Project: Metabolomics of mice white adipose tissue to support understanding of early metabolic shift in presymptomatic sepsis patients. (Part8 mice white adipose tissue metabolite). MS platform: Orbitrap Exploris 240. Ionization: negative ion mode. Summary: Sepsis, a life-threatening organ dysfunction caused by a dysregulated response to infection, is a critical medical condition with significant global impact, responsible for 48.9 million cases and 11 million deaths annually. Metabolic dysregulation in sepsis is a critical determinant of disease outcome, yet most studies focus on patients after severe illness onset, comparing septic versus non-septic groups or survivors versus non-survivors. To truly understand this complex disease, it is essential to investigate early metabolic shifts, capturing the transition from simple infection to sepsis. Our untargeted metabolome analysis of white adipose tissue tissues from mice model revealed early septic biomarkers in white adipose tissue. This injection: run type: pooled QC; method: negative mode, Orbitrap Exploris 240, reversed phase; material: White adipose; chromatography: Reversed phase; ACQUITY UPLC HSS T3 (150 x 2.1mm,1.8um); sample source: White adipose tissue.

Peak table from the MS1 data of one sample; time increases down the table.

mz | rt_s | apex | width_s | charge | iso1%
569.306 | 530 | 7.6e4 | 4 | - | -
528.278 | 530 | 7.5e4 | 5 | - | -
562.181 | 530 | 7.2e4 | 3 | - | -
669.161 | 530 | 6.7e4 | 4 | - | -
248.922 | 530 | 6.4e4 | 8 | - | -
175.942 | 530 | 6.2e4 | 5 | - | -
763.198 | 530 | 5.1e4 | 5 | - | -
141.936 | 530 | 4.4e4 | 11 | - | -
189.940 | 530 | 4.2e4 | 13 | - | -
624.216 | 530 | 1.8e5 | 6 | - | -
695.212 | 530 | 1.3e5 | 5 | - | -
793.136 | 530 | 1.2e5 | 6 | - | -
694.214 | 530 | 1.2e5 | 5 | - | -
313.165 | 530 | 9.9e4 | 4 | - | -
185.947 | 530 | 8.5e4 | 7 | - | -
705.169 | 530 | 8.4e4 | 5 | - | -
384.161 | 531 | 1.7e5 | 5 | - | -
692.204 | 531 | 1.0e5 | 6 | - | -
455.188 | 531 | 9.9e4 | 5 | - | -
393.250 | 531 | 9.2e4 | 3 | - | -
300.920 | 531 | 8.8e4 | 9 | - | -
446.162 | 532 | 1.4e5 | 3 | - | -
569.206 | 532 | 1.4e5 | 3 | - | -
436.132 | 532 | 1.3e5 | 3 | - | -
438.129 | 532 | 4.0e4 | 3 | - | -
308.864 | 532 | 4.0e4 | 22 | - | -
394.152 | 532 | 1.3e5 | 3 | - | -
377.162 | 532 | 1.1e5 | 3 | - | -
445.149 | 532 | 1.0e5 | 3 | - | -
407.879 | 532 | 3.3e4 | 5 | - | -
133.906 | 533 | 1.2e5 | 3 | - | -
219.951 | 533 | 7.5e4 | 3 | - | -
297.925 | 533 | 4.0e4 | 8 | - | -
227.902 | 533 | 3.6e4 | 3 | - | -
212.921 | 534 | 4.6e4 | 8 | - | -
188.888 | 534 | 3.5e4 | 10 | - | -
556.817 | 534 | 3.5e4 | 10 | - | -
178.904 | 534 | 3.5e4 | 3 | - | -
256.868 | 535 | 4.1e4 | 23 | - | -
309.857 | 535 | 3.9e4 | 12 | - | -
